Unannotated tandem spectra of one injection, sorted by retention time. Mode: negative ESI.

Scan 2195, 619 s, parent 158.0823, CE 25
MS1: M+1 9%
MAJOR: 158.082
MODERATE: 123.600,67.366,53.986

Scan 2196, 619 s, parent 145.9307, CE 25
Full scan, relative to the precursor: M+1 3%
MAJOR: 101.061,83.100,83.050,81.034

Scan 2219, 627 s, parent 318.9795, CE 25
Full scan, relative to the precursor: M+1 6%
MAJOR: 202.079,168.989
MODERATE: 318.980,202.108,202.101,202.043,118.992
MINOR: 202.887

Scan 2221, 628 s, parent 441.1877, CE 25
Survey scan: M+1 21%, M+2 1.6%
MAJOR: 202.079
MODERATE: 351.156,279.135,202.101,202.050
MINOR: 441.189,352.160,202.888,202.114,202.108,202.043,202.039

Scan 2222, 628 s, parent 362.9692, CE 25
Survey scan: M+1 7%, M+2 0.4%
MAJOR: 202.079
MODERATE: 318.980,202.101,202.043,168.989
MINOR: 202.108,118.992

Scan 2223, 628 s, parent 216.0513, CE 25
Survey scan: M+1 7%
MAJOR: 202.079
MODERATE: 202.101
MINOR: 202.107,202.043,172.061,150.942,86.024

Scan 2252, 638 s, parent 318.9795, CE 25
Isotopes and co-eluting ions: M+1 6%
MAJOR: 202.079,168.989
MODERATE: 318.980,202.108,202.101,118.992
MINOR: 202.120

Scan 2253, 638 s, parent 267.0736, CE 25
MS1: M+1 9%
MAJOR: 202.079
MODERATE: 267.074,202.108,202.101,202.044,151.026
MINOR: 177.042,150.018

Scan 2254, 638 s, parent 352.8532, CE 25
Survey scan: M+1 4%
MAJOR: 202.079
MODERATE: 202.108,202.101,202.043
MINOR: 202.888,146.938

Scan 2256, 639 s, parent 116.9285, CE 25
MAJOR: 116.928,99.925
MODERATE: 73.029
MINOR: 72.924,71.050

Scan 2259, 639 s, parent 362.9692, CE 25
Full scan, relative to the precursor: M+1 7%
MAJOR: 202.079
MODERATE: 318.980,202.101,202.044,168.989
MINOR: 202.107,118.992

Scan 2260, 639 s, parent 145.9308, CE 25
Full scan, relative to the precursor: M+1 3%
MAJOR: 101.060,99.000,83.050,71.049

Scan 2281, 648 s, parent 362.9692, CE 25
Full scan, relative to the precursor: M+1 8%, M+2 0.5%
MAJOR: 202.079
MODERATE: 318.980,202.108,202.101,202.051,168.989
MINOR: 202.113,202.043,202.039,202.032,118.992

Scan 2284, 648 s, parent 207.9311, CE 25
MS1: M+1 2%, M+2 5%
MAJOR: 202.079
MODERATE: 202.101,202.050,145.931,101.941
MINOR: 202.888,202.113,202.107,202.043,202.039,150.937,117.935

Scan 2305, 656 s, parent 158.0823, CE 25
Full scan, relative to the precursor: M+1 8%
MAJOR: 158.082
MODERATE: 152.604,108.272,94.041,84.707,80.402,69.343,69.105,64.070,57.221

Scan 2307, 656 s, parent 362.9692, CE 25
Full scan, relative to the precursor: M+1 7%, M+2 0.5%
MAJOR: 202.079
MODERATE: 318.980,202.101,202.050,202.044,168.989
MINOR: 202.889,202.107,118.992

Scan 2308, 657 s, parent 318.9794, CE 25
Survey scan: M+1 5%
MAJOR: 202.079
MODERATE: 318.980,202.101,202.050,168.989,118.992
MINOR: 202.890,202.107,202.044,201.071

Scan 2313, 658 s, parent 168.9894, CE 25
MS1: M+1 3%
MAJOR: 168.989
MINOR: 132.057,118.041,115.917,71.949

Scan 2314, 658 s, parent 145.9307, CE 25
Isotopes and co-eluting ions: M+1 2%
MAJOR: 101.000,83.050,77.069

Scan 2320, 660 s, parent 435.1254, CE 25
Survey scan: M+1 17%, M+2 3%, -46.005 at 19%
MAJOR: 202.079
MODERATE: 389.121,202.101,202.050,111.020
MINOR: 298.093,225.052,202.889,202.114,202.108,202.038

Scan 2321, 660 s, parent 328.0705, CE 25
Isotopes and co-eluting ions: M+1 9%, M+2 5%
MAJOR: 202.079
MODERATE: 328.071,202.101,198.992
MINOR: 202.114,202.107,202.038,164.034,138.971,96.960

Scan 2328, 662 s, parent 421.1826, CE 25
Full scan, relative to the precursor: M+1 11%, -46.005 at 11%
MAJOR: 202.079
MODERATE: 202.101,202.050
MINOR: 241.119,202.114,202.108

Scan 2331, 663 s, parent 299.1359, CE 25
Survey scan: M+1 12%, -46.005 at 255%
MAJOR: 202.079
MODERATE: 210.125,202.101,202.050
MINOR: 253.131,202.115

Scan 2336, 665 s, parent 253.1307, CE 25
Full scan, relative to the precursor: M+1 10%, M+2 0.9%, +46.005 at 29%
MAJOR: 202.079
MODERATE: 210.125,202.101,202.050
MINOR: 202.887,202.114

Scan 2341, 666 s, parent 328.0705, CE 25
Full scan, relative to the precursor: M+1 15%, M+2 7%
MAJOR: 202.079
MODERATE: 328.071,202.101,202.050
MINOR: 202.113,202.108,202.038,198.992,164.034,96.960

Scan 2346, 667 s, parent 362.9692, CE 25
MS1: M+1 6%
MAJOR: 202.079
MODERATE: 318.980,202.101,202.050,168.989,118.992
MINOR: 202.888,202.114,202.107,201.071

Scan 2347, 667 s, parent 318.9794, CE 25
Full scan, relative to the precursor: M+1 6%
MAJOR: 202.079,168.989
MODERATE: 318.980,202.107,202.101,118.992
MINOR: 202.886,202.114

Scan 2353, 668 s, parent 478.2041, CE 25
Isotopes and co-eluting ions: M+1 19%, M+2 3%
MAJOR: 202.079
MODERATE: 478.205,370.162,298.141,202.101,202.050,168.030
MINOR: 460.194,388.173,255.135,202.107,202.044,201.071,183.114

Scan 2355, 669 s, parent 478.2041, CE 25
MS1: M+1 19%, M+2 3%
MAJOR: 202.079
MODERATE: 202.108,202.101,202.044,168.030
MINOR: 370.162,183.114,169.033

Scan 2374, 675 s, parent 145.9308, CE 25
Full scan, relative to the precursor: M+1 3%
MAJOR: 101.061,91.044,82.045,79.917

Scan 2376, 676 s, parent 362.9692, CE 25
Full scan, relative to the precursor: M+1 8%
MAJOR: 202.079
MODERATE: 318.980,202.101,202.050,168.989
MINOR: 202.889,202.114,202.107,118.992

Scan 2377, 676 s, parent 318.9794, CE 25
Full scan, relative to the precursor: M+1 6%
MAJOR: 202.079,168.989
MODERATE: 318.980,202.101,118.992
MINOR: 202.114,202.107

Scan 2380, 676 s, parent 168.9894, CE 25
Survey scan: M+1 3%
MAJOR: 168.989
MODERATE: 95.220
MINOR: 112.943,56.356,51.083

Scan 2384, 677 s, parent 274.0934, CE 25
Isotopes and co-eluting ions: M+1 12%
MAJOR: 202.079
MODERATE: 274.094,202.101,202.050,89.024
MINOR: 202.107

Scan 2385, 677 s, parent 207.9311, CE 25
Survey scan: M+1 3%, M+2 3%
MAJOR: 202.079
MODERATE: 202.101
MINOR: 202.886,202.107,202.038,145.931,117.936,101.941

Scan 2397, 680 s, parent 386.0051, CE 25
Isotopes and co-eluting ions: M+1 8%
MAJOR: 202.079
MODERATE: 202.101,202.050
MINOR: 242.971,202.887,202.114,125.035

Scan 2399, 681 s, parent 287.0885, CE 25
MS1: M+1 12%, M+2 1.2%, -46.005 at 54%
MAJOR: 241.083,202.079
MODERATE: 242.087,202.108,202.101
MINOR: 202.043,151.051,125.035

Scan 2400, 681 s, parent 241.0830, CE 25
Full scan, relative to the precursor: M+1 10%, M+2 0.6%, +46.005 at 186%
MAJOR: 202.079
MODERATE: 241.083,202.107,202.101
MINOR: 151.051,125.035

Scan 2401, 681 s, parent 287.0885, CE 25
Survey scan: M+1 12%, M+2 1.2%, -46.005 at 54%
MAJOR: 241.083,202.079
MODERATE: 242.086,202.108,202.101

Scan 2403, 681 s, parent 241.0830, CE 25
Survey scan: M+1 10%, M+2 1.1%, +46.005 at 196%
MAJOR: 202.079
MODERATE: 241.083,202.101
MINOR: 202.889,202.108

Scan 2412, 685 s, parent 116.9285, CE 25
MAJOR: 116.928,99.925
MODERATE: 73.029
MINOR: 99.008,71.050

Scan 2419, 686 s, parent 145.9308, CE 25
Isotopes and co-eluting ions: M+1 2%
MAJOR: 128.306,101.060,85.648,83.553,83.050,76.478,73.270,72.574,60.165,57.471,54.247,54.180

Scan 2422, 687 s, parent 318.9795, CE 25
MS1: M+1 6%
MAJOR: 202.079,168.989
MODERATE: 318.980,202.101,118.992
MINOR: 202.889,202.115,202.045

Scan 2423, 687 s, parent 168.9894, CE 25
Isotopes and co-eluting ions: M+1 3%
MAJOR: 168.989
MINOR: 131.451,130.441,129.069,114.566,88.935,81.486,74.206,73.585,59.687

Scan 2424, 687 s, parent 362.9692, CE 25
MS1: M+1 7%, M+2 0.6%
MAJOR: 202.079
MODERATE: 318.980,202.101,202.050,202.044,168.989
MINOR: 202.886,202.107,118.992

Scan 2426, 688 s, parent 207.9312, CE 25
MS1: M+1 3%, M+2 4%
MAJOR: 202.079
MODERATE: 202.101
MINOR: 202.107,145.931,117.936,101.941

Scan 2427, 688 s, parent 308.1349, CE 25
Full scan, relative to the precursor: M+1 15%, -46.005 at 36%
MAJOR: 202.079
MODERATE: 202.101,202.050
MINOR: 202.886,202.107,202.044,119.035,101.024,59.013

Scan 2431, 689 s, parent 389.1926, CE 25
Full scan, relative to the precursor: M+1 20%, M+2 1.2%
MAJOR: 202.079
MODERATE: 389.194,299.161,227.140,202.108,202.101
MINOR: 301.177,228.143,202.043,114.056

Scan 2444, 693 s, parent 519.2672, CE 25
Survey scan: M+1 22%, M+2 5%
MAJOR: 202.079
MODERATE: 519.269,429.236,202.101,202.050
MINOR: 242.188,202.113,202.108,202.043,202.039,202.032

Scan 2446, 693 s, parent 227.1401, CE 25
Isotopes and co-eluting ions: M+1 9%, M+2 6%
MAJOR: 202.079
MODERATE: 227.140,202.101,202.050
MINOR: 202.888,202.114,202.107,114.056

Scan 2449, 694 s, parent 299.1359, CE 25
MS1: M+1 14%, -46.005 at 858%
MAJOR: 202.079
MODERATE: 253.131,210.125,202.107,202.101
MINOR: 202.886

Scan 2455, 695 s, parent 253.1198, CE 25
MAJOR: 210.125,202.079
MODERATE: 253.120,202.101,124.040
MINOR: 211.128,202.886,202.108,152.059,141.067,96.045

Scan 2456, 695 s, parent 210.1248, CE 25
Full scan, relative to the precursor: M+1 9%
MAJOR: 202.079
MODERATE: 210.125,202.101
MINOR: 202.107,202.043,202.039,150.939

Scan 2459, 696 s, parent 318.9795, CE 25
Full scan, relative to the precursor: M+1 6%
MAJOR: 202.079,168.989
MODERATE: 318.980,202.108,202.101,118.992
MINOR: 202.113

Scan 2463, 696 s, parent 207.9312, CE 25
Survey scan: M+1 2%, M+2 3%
MAJOR: 202.079
MODERATE: 202.101,202.050,101.941
MINOR: 202.114,202.107,202.038,150.937,145.931,117.936

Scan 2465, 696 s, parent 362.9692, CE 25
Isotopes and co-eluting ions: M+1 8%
MAJOR: 202.079
MODERATE: 318.980,202.101,202.050,168.989
MINOR: 202.889,202.114,118.992

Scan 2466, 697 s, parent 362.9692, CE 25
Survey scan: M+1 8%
MAJOR: 202.079
MODERATE: 318.980,202.101,202.050,168.989
MINOR: 202.887,202.114,202.032,118.992

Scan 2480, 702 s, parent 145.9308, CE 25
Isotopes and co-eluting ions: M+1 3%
MAJOR: 142.171,101.061,83.050

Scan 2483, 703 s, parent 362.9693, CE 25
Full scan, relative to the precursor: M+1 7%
MAJOR: 202.079
MODERATE: 318.980,202.101,202.050,202.043,168.989
MINOR: 202.888,202.108,118.992

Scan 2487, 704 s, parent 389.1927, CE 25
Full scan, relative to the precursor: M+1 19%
MAJOR: 227.140,202.079
MODERATE: 299.161,202.100,202.096
MINOR: 389.193,228.144,202.888,202.114,202.108,184.098,114.056,101.024

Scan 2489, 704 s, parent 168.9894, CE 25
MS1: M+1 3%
MAJOR: 168.989
MINOR: 123.636,87.983,61.937

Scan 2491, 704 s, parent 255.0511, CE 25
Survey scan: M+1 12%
MAJOR: 202.079
MODERATE: 255.052,202.101,195.030
MINOR: 202.113,202.108,202.038

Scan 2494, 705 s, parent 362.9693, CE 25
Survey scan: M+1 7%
MAJOR: 202.079
MODERATE: 318.980,202.101,202.050,168.989
MINOR: 202.113,202.108,202.043,202.039,118.992

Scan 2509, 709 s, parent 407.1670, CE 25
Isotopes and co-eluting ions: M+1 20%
MAJOR: 202.079
MODERATE: 202.101,202.050
MINOR: 202.114

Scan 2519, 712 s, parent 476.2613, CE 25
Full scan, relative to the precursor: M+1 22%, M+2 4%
MAJOR: 202.079
MODERATE: 386.230,314.209,202.101,202.050,88.040
MINOR: 387.234,202.114,202.107

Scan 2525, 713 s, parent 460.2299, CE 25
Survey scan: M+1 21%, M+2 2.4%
MAJOR: 202.079
MODERATE: 370.199,298.178,202.101,202.050,114.056
MINOR: 202.890,202.113,202.107,202.038

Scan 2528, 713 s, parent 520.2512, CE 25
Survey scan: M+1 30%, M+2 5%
MAJOR: 202.079
MODERATE: 202.101,202.050
MINOR: 358.198,202.114,202.107

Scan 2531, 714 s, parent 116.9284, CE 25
MAJOR: 116.928,99.925
MODERATE: 73.029
MINOR: 99.009,71.050,59.013

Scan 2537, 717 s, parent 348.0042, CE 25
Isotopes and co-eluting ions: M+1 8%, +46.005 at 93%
MAJOR: 202.079
MODERATE: 202.101,202.050,145.931
MINOR: 303.007,259.018,202.887,202.113,202.108,101.941

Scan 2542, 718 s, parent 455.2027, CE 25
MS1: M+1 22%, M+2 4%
MAJOR: 202.079
MODERATE: 365.172,293.151,202.101,202.050
MINOR: 455.204,366.175,202.887,202.114,202.107,130.087

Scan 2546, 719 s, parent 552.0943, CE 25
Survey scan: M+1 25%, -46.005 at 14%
MAJOR: 202.079
MODERATE: 304.015,202.108,202.101,202.044
MINOR: 305.019,258.010

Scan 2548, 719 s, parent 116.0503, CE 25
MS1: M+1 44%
MAJOR: 116.050
MODERATE: 99.926,60.921

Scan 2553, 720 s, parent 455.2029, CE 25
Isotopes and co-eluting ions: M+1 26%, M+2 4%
MAJOR: 202.079
MODERATE: 366.175,365.172,293.151,202.101,202.050
MINOR: 294.154,202.114,202.107,130.087

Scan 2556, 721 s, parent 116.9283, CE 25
MAJOR: 116.928,99.925
MODERATE: 73.029
MINOR: 99.008,89.945,71.050,59.013

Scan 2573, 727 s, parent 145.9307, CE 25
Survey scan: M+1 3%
MAJOR: 101.060,83.050,69.957,64.954,52.974
MODERATE: 78.909,52.962

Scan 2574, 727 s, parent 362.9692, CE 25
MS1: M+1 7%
MAJOR: 202.079
MODERATE: 318.980,202.101,202.050,168.989
MINOR: 202.114,202.107,118.992

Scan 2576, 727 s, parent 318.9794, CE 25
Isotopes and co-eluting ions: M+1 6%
MAJOR: 202.079,168.989
MODERATE: 318.980,202.107,202.101,118.992
MINOR: 202.887,202.114

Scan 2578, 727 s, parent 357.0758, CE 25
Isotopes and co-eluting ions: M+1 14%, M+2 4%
MAJOR: 202.079
MODERATE: 357.077,202.101,202.050
MINOR: 277.120,202.114,202.107,201.070

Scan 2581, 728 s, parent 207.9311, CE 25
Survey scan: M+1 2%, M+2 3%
MAJOR: 202.079
MODERATE: 202.101,202.050,101.941
MINOR: 202.045,163.059,161.044,150.939,145.930,117.936

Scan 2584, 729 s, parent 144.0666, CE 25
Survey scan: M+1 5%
MAJOR: 144.066,89.178
MODERATE: 117.911,112.454,70.860,64.400,62.484,60.366,54.446

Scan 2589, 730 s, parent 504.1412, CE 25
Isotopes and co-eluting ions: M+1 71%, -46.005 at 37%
MAJOR: 202.079
MODERATE: 458.137,368.105,202.101,202.050
MINOR: 459.141,369.108,283.015,227.025,202.885,202.108,201.070,96.960

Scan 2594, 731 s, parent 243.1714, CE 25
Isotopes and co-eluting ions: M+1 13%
MAJOR: 202.079
MODERATE: 243.172,202.101,202.050
MINOR: 202.887,202.108,199.182,130.087

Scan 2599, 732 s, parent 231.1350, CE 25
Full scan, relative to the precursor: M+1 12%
MAJOR: 202.079
MODERATE: 202.101,202.050
MINOR: 202.114,202.038

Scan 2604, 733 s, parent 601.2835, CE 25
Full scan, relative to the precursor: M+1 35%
MAJOR: 202.079
MODERATE: 202.101,202.050,195.052
MINOR: 315.193,202.888,202.108

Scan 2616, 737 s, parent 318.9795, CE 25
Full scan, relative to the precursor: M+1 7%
MAJOR: 202.079,168.989
MODERATE: 318.980,202.101,118.992
MINOR: 202.114,202.107

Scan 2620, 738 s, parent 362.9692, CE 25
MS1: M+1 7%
MAJOR: 202.079
MODERATE: 318.980,202.101,168.989
MINOR: 202.887,202.107,118.992

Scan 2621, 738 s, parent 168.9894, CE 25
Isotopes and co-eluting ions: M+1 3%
MAJOR: 168.989
MODERATE: 150.940
MINOR: 129.045,54.978

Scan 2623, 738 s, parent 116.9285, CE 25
MAJOR: 116.928,99.925
MODERATE: 73.029
MINOR: 99.008,71.050,59.013

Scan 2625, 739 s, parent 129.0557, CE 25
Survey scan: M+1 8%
MAJOR: 129.056,85.029
MODERATE: 96.231,89.555,86.332,70.152,61.175,60.991

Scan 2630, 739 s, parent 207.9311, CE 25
MAJOR: 202.079
MODERATE: 202.101,101.941
MINOR: 202.887,202.107,145.931,117.936,87.925

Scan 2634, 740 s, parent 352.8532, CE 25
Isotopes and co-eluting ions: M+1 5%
MAJOR: 202.079
MODERATE: 202.101,202.050
MINOR: 202.114,202.107,174.879,146.939

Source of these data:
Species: Homo sapiens
Mass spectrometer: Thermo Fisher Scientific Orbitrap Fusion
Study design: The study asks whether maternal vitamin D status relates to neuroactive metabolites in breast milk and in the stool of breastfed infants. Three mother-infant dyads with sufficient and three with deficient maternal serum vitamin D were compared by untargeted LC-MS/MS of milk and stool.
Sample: material: infant stool; clinical group: maternal vitamin D deficient (25-D <20 ng/mL); extract: methanol; sample source: Infant Stool MS Ionization; vitamin d status: Low
Study: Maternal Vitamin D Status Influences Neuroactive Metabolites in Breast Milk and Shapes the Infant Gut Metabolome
